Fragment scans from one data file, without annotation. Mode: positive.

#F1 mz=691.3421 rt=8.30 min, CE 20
129.102/123
138.858/42
265.118/62
271.296/42
277.049/45
287.100/179
320.281/43
321.037/71
390.070/51
515.170/65
565.721/43
599.305/46
600.734/49
691.341/999

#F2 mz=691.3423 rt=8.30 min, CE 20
129.102/89
154.163/55
236.829/60
278.046/68
279.043/66
287.100/204
309.684/58
394.096/56
406.046/56
435.853/58
479.448/58
570.241/59
659.582/66
691.342/999

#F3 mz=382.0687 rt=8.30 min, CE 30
117.085/195
118.088/34
194.001/407
206.081/86
206.118/24
212.012/54
217.030/35
235.040/134
278.046/999
296.057/98
341.116/21

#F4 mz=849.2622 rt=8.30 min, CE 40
156.991/417
157.999/81
175.002/149
193.004/43
218.011/76
234.022/44
234.043/85
247.038/348
249.054/395
259.076/31
275.049/34
277.049/999
295.059/122
321.039/49

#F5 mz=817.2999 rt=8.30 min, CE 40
84.044/30
130.050/69
234.021/32
259.075/71
263.068/164
263.096/170
275.048/39
281.079/45
287.101/122
307.087/999
324.967/116
381.140/36
417.134/40
425.128/254

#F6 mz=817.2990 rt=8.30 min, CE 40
130.050/63
178.225/42
234.021/38
259.076/74
263.068/144
263.096/175
275.048/36
287.100/120
289.076/33
307.087/999
324.967/138
331.131/31
381.138/46
425.129/267

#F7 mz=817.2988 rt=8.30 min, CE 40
130.050/50
259.075/68
263.069/125
263.097/155
275.048/61
279.092/37
281.078/38
287.100/97
293.059/36
307.066/33
307.087/999
324.966/92
381.140/53
425.128/205

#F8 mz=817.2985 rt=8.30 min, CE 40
130.050/78
178.227/72
189.051/41
259.075/88
263.069/214
263.097/210
281.079/46
287.100/203
289.077/69
307.066/43
307.087/999
324.966/179
381.141/47
425.128/208

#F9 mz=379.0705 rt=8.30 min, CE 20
114.066/107
115.070/33
203.118/115
234.021/70
275.048/96
276.032/51
293.059/999
316.075/38
319.038/28
335.081/70
336.064/45

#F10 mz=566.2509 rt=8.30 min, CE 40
130.050/47
142.018/40
160.029/46
187.076/38
188.039/29
192.034/58
206.049/57
218.049/24
229.086/41
259.076/999
260.060/61
277.086/266
284.129/299
302.139/114

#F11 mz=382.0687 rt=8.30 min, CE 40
117.085/153
118.089/27
160.988/67
167.998/44
194.001/999
206.081/67
207.045/22
212.012/118
217.030/108
235.040/80
278.046/260

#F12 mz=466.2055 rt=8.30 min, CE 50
70.065/49
91.054/125
114.066/46
116.002/75
134.012/90
160.028/68
206.049/66
216.113/999
234.021/43
234.124/120
259.075/99
260.103/52
319.177/84
363.167/307

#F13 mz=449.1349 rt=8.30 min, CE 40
116.002/89
134.013/78
142.018/189
159.044/58
160.028/123
185.024/60
188.038/80
192.033/58
203.034/272
206.049/163
218.049/91
259.076/999
260.060/135
277.086/246

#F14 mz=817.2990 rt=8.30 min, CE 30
130.050/57
259.076/44
263.069/61
275.047/47
281.079/37
287.100/205
293.057/39
307.087/999
324.966/109
325.069/76
417.135/42
425.129/275
473.018/36
553.188/153

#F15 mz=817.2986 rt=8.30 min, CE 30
130.050/76
259.076/59
263.069/59
287.100/412
307.058/44
307.087/999
321.077/46
324.967/218
325.070/74
425.129/300
473.018/82
535.177/61
536.161/44
553.188/188

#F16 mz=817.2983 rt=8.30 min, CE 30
263.097/28
307.087/999
417.136/55
418.119/30
425.129/254
535.176/34
536.161/43
553.187/139

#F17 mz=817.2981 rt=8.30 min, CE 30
189.052/76
263.068/148
275.048/61
281.079/58
287.101/491
293.057/58
306.955/61
307.087/999
324.967/243
325.069/108
417.135/58
425.129/270
473.018/54
553.187/199

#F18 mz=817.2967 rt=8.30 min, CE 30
130.050/48
263.068/60
275.048/151
287.100/252
293.057/96
307.087/999
324.967/97
325.068/48
417.135/59
425.129/262
473.019/37
492.174/39
536.162/44
553.187/184

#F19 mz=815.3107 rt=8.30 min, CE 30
259.076/286
261.109/161
303.119/132
311.125/231
321.076/141
328.151/534
329.135/999
346.162/280
361.141/125
379.151/394
415.148/98
446.192/170
489.199/105
551.200/190

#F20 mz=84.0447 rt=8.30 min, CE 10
56.050/82
84.045/999

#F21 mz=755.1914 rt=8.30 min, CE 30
259.075/999
277.086/281
303.065/56
321.076/168
327.102/24
339.086/24
344.128/250
345.112/22
377.117/33
395.128/43
462.170/22
479.196/47
491.079/46
567.176/21

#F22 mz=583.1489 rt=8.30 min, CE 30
232.042/61
234.021/367
235.025/231
273.032/77
274.037/71
275.048/999
276.051/853
293.059/538
294.061/457
319.038/166
320.041/209
344.077/49
362.088/60
412.104/49

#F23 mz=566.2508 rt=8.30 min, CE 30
130.050/52
259.076/999
275.048/28
277.086/289
284.129/197
302.139/337
303.066/41
321.077/21
327.102/25
344.129/215
345.113/22
377.118/29
395.129/41
479.198/25

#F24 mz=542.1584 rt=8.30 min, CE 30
194.001/112
235.040/66
278.046/999
296.057/98

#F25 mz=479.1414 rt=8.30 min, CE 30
160.028/23
241.072/32
259.075/999
275.048/22
277.050/27
277.086/320
285.099/52
285.124/74
303.109/852
344.128/80
479.140/159

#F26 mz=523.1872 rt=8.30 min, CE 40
142.018/43
160.028/57
192.033/66
206.049/34
227.071/23
259.076/999
260.060/40
277.086/278

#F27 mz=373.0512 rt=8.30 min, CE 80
56.965/36
63.943/79
80.945/47
91.054/754
98.956/89
116.966/999
139.982/30
141.998/28
144.081/38
165.003/128
190.034/47
191.018/456
205.034/36
216.014/60

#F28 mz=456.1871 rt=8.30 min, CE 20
138.022/48
221.081/280
280.155/469
397.113/712
456.187/999

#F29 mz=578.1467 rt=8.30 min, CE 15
130.050/17
265.118/32
399.088/63
405.114/103
406.098/18
443.078/43
445.107/88
446.108/141
490.167/30
517.130/51
534.156/376
560.135/12
561.120/12
578.146/999

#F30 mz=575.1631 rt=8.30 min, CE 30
130.050/38
267.065/41
274.040/22
289.057/37
302.046/57
302.068/29
303.063/29
309.082/23
310.086/27
311.052/999
312.054/23
320.057/207
352.118/22
443.107/43

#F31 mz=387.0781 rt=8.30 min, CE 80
56.965/110
63.942/55
91.054/671
98.956/72
116.966/999
142.018/56
144.081/47
154.982/71
160.028/62
163.982/65
165.003/86
190.034/63
191.018/387
216.014/67

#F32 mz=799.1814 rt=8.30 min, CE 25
259.076/651
277.086/192
303.065/249
321.076/759
339.087/109
411.123/104
455.113/999
535.070/27
567.176/25

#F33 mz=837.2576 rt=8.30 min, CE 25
247.108/159
301.066/297
309.083/123
319.052/128
327.046/728
345.056/815
393.103/159
437.094/999
438.078/151
445.088/164
455.104/143
555.136/146
556.120/129
573.146/377

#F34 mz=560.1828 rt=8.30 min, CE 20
295.069/25
296.068/136
307.087/25
419.121/119
427.132/26
428.127/999
553.188/31

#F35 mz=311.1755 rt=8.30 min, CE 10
311.176/999

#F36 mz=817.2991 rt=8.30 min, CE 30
130.050/30
259.076/29
263.069/54
275.048/71
287.101/136
293.059/32
307.087/999
324.967/67
325.069/44
417.136/55
425.129/313
535.179/28
536.162/46
553.188/187

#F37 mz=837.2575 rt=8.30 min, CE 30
136.076/133
247.108/76
260.040/105
283.056/304
301.066/996
309.083/138
319.052/234
327.046/999
345.056/951
393.104/237
437.094/620
438.078/142
445.088/165
555.136/71

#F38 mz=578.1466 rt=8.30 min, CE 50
149.988/155
167.999/127
217.019/121
230.027/274
235.030/123
245.050/160
246.046/137
270.046/834
271.053/637
287.048/129
288.056/999
289.064/359
295.066/124
306.067/215

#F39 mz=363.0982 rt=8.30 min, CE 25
188.038/20
194.001/38
206.049/34
259.076/999
260.060/60
274.040/26
277.086/290
278.046/165
321.076/21

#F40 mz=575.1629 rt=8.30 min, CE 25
130.050/46
265.119/35
310.086/32
311.052/999
320.057/236
328.048/29
329.043/35
346.059/34
347.054/39
352.118/27
384.086/44
392.095/28
439.092/36
443.107/326

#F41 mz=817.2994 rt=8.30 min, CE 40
259.076/24
263.069/35
263.097/168
289.077/30
307.087/999
331.133/20
381.139/61
417.136/21
425.129/226

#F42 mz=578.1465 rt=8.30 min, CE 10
265.118/36
405.114/7
443.077/7
445.106/64
446.108/103
534.157/55
578.146/999

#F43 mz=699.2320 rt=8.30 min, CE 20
265.118/29
303.066/31
435.121/999

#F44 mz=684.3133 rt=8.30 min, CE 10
420.202/999

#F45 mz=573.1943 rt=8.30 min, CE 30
136.076/42
144.081/47
260.040/127
265.093/146
283.056/117
301.067/456
307.087/174
309.083/999
319.052/67
327.046/178
345.056/145
393.104/53
425.129/50
437.094/55

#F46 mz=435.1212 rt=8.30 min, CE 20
303.065/999
312.071/216
435.121/392

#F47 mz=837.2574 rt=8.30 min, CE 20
247.108/164
265.118/82
309.082/98
327.046/246
345.056/279
437.094/999
438.078/97
445.088/98
455.104/238
555.136/147
556.120/120
573.146/861
574.130/146
591.157/287

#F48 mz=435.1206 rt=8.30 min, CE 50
91.054/999
176.031/302
189.020/782
192.033/236
198.025/644
216.025/302
234.021/673
244.044/266
259.075/989
272.065/532
281.070/383
285.055/445
294.060/560
303.065/364

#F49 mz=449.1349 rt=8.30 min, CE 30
142.018/25
185.023/38
203.034/170
206.049/35
221.045/26
259.076/999
260.060/61
277.086/282
303.065/20
321.076/39
334.108/53
387.134/55
388.118/50
405.145/299

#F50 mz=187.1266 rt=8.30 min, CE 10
57.070/13
85.029/630
88.022/159
119.975/54
145.955/38
158.988/16
163.941/22
163.965/67
168.973/25
169.086/14
187.127/999

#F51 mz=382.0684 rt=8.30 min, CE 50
91.054/27
117.085/108
117.982/43
160.988/75
167.998/96
194.001/999
206.081/24
211.004/27
212.012/152
217.030/79
278.046/26

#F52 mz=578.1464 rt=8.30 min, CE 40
259.076/87
270.046/526
271.053/371
288.056/999
289.064/240
305.083/151
306.067/219
329.083/141
347.085/64
399.088/92
405.114/213
406.098/260
431.129/57
490.167/93

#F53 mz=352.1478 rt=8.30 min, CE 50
56.964/350
70.028/91
72.080/68
74.023/140
105.033/175
114.054/70
118.065/111
120.080/999
128.031/119
142.049/101
159.076/97
166.086/75
192.033/464
210.044/426

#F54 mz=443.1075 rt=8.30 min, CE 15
311.052/903
320.057/176
375.081/34
384.086/87
434.102/33
435.096/22
443.108/999

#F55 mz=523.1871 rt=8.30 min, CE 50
97.991/55
116.002/122
134.013/107
142.018/285
160.028/392
178.039/49
188.038/51
192.033/367
206.049/124
210.044/81
218.049/101
259.075/999
260.059/91
277.086/357

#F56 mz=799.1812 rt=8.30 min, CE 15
321.076/24
455.113/999
535.070/461
567.176/57

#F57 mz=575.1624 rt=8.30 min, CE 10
265.118/142
392.095/53
421.110/24
439.093/37
443.107/999
444.108/43
555.194/33

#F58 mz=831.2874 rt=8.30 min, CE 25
259.075/999
277.086/448
321.076/55
327.101/44
344.128/986
345.112/55
377.117/117
395.128/145
431.124/40
461.186/54
462.170/102
479.197/360
523.186/201
567.177/566

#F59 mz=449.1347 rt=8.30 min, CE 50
97.992/248
116.002/495
134.013/402
142.018/782
159.044/141
160.028/505
188.038/224
192.033/240
203.034/373
206.049/446
218.049/446
259.076/999
260.060/243
277.086/191

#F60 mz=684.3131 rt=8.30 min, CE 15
420.202/999

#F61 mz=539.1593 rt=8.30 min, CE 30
232.042/57
234.021/311
243.043/27
273.032/27
274.040/89
275.048/999
276.032/73
293.059/584
319.038/72
343.074/54
360.101/55
361.085/98
393.090/38
411.100/41

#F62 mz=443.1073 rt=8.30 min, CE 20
289.057/29
302.046/45
311.052/999
320.057/200
384.086/35
443.108/142

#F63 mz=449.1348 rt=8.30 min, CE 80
56.965/999
91.054/127
96.984/85
97.992/211
114.994/69
116.002/464
124.007/79
134.013/377
142.018/451
158.012/59
160.028/296
191.038/107
192.033/62
218.049/61

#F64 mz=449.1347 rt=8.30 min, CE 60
56.965/500
91.054/150
97.992/300
116.002/738
124.007/135
134.013/652
142.018/999
160.028/679
191.038/215
192.033/222
203.034/133
206.049/330
218.049/450
259.075/165

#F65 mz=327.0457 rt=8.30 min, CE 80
56.965/88
63.943/217
80.945/85
91.054/692
98.956/99
116.966/999
139.982/28
142.018/43
146.992/32
154.982/59
160.028/54
163.982/35
165.003/236
191.018/329

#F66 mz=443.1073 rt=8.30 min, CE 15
302.047/21
311.052/999
320.057/204
375.081/35
384.086/72
434.102/29
443.108/633

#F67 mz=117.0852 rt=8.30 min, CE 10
75.936/7
89.090/8
93.946/11
107.101/7
117.085/999

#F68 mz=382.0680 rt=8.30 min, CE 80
56.049/26
58.933/85
91.054/454
92.058/37
92.962/70
106.065/40
117.085/48
117.982/181
167.000/26
167.998/214
175.991/59
182.001/378
194.001/999
212.012/57

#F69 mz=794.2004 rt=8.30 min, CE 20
259.076/119
277.086/36
287.100/128
303.066/78
321.076/304
339.087/49
344.129/225
395.128/39
450.134/145
479.197/201
523.187/183
530.091/297
567.177/999

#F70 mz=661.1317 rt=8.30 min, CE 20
277.036/72
277.048/154
278.046/999
281.009/31
296.056/149
321.038/92
322.036/385
397.021/57
415.031/43
424.083/34
441.109/149
467.089/115
485.100/126
661.133/28

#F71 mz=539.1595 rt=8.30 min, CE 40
157.990/115
175.017/83
191.003/82
200.996/53
208.006/136
232.042/203
234.021/999
243.043/48
273.033/84
274.040/61
275.048/756
276.032/71
293.059/392
319.038/35

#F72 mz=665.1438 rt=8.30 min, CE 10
265.118/31
401.033/152
401.203/27
567.176/999
568.179/87
665.145/503

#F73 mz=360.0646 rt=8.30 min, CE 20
183.150/33
184.153/25
232.042/28
234.021/170
243.043/40
275.048/113
293.059/999
316.074/37

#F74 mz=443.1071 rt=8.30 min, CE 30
230.021/36
239.027/35
243.025/37
244.019/58
253.024/37
256.037/47
259.076/108
288.049/242
289.057/137
293.041/56
297.054/122
302.046/386
311.052/999
320.057/146

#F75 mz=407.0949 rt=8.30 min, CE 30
85.028/21
192.054/42
218.070/51
231.063/999
231.085/25
232.067/31
236.023/68
246.065/76
254.033/29
264.075/35

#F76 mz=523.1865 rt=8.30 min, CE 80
56.965/999
96.984/68
97.992/189
116.002/372
124.007/89
134.013/288
142.018/746
160.028/860
178.039/69
191.038/112
192.033/241
206.049/69
218.049/77
232.065/85

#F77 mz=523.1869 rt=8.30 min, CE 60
56.965/316
97.992/150
116.002/337
134.013/294
142.018/767
160.028/999
191.038/100
192.033/809
206.049/196
210.044/129
218.049/215
259.076/641
260.060/108
277.086/150

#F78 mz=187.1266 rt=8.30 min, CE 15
83.086/29
85.029/999
88.022/266
119.975/78
158.988/49
163.965/29
168.973/34
187.126/474

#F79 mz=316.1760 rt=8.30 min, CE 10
234.022/10
239.092/7
257.103/14
275.048/67
293.059/187
316.176/999

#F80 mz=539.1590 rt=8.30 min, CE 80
72.937/31
90.948/115
91.054/317
106.065/31
133.954/27
157.990/129
165.000/999
179.003/63
179.015/32
189.995/61
191.003/155
208.006/50
209.014/52
234.021/95

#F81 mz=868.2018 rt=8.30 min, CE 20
259.076/62
265.118/30
344.128/151
395.128/25
462.170/29
479.197/163
480.144/23
502.104/42
503.080/37
523.187/144
524.134/662
529.059/334
567.176/999
604.090/202

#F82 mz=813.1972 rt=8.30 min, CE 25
130.050/96
248.092/39
259.076/359
265.119/97
277.086/122
303.066/168
321.076/555
339.087/93
385.038/83
425.139/38
431.044/67
469.129/764
532.059/40
549.086/999

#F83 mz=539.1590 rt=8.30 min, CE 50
157.990/160
165.000/167
175.017/117
189.995/46
191.003/201
200.996/89
208.006/206
209.013/72
230.027/51
232.042/112
234.021/999
273.032/58
275.048/194
293.058/92

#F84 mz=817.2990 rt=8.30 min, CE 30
307.087/999
417.136/50
418.120/33
425.129/302
535.178/39
536.161/49
553.188/188

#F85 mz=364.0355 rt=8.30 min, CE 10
100.112/22
260.079/67
265.118/50
274.040/999
278.046/42
279.045/248
297.055/28
320.111/32
322.079/48
323.034/33
364.035/429

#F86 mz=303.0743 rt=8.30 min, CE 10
127.039/8
259.076/112
260.060/6
277.086/42
281.070/11
285.124/7
294.060/7
303.075/999

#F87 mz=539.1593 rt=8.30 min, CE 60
90.948/54
91.054/73
157.990/273
165.000/793
175.017/123
176.001/51
189.995/114
191.003/382
200.996/82
208.006/251
209.014/138
230.026/63
234.021/999
275.048/63

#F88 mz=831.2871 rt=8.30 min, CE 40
142.018/33
160.028/49
192.033/49
206.049/53
227.070/23
259.075/999
260.060/59
277.086/476
344.129/24

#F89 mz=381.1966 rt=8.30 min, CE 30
117.085/999
130.050/30
156.991/108
194.001/72
216.113/132
238.066/50
247.038/76
249.053/89
277.048/248
278.046/213
281.108/36
340.112/166
358.123/121
363.166/59

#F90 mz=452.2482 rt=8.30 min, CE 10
86.096/26
118.086/45
159.112/228
187.107/386
300.192/81
359.198/200
359.699/67
361.219/31
393.709/81
394.210/22
412.017/29
434.148/33
443.243/22
452.248/999

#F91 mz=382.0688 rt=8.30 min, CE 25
117.085/113
118.089/20
194.001/138
206.081/43
235.040/61
278.046/999
296.057/90

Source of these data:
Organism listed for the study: Homo sapiens
Title: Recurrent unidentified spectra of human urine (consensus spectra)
